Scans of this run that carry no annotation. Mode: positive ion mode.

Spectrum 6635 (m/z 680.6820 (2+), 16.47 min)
253.2713 10
264.2686 5
265.2714 4
266.2745 100
281.3001 3
284.2856 14
294.3055 11
389.3989 3
428.2231 3
543.1682 3

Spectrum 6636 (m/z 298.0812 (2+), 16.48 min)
267.9989 4
282.0503 11
284.0304 19
300.0617 100

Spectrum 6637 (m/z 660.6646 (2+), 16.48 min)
91.9915 7
153.0032 12
155.0187 17
171.0135 100
252.2679 7
264.2413 6
264.2679 75
282.2777 12
391.3058 27
643.5870 21

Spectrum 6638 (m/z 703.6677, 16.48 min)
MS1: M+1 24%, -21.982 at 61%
184.0731 11
188.9384 11
283.7388 11
284.1487 12
317.9695 11
384.3268 13
385.3278 22
386.3308 24
435.2733 13
703.6605 100

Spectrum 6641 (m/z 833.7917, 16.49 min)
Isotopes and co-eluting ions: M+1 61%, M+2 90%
69.0699 55
71.0854 87
81.0699 81
95.0853 53
123.1169 46
484.7540 45
534.5056 100
552.4919 78
560.5276 99
562.5411 69

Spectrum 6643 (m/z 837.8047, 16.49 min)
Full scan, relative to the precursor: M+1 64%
67.0542 54
71.0853 55
81.0697 88
95.0853 100
484.2830 49
538.5181 81
556.5109 49
564.5369 74
566.5488 69
614.4152 52

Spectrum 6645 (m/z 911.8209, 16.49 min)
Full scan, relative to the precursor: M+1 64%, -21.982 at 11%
94.1305 60
127.0836 70
261.1372 76
335.4178 65
566.5556 100

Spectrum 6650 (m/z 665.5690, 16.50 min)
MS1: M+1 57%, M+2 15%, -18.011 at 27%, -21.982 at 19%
100.1116 97
240.0861 24
246.9823 24
363.7307 27
364.3557 31
381.3829 68
383.3986 100
384.3254 28
647.6411 75
665.5709 39

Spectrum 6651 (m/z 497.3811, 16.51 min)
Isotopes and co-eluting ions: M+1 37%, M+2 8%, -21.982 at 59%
51.9216 38
57.9643 40
121.1070 48
394.3308 57
497.3767 100

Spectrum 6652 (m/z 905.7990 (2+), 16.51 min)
71.0853 53
95.0853 46
109.1005 30
110.1733 29
132.3774 29
233.4524 28
251.7719 31
560.5303 100
629.7726 35
650.2953 31

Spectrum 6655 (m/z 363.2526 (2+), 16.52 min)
57.0700 89
99.1167 3
104.9920 4
149.0231 100

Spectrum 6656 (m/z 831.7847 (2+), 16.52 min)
67.0542 52
71.0854 50
81.0698 50
95.0854 72
532.5004 71
552.5001 52
558.5114 100
586.5463 58
604.9109 44
698.5029 46

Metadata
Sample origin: Homo sapiens
Instrument: Thermo Q Exactive Orbitrap
Treatment: 13C3 serine tracer
Method: reversed phase C18, positive mode
Time: 24 hours
Material: lung cancer cells
Genotype: wild type
Strain: A549
Title: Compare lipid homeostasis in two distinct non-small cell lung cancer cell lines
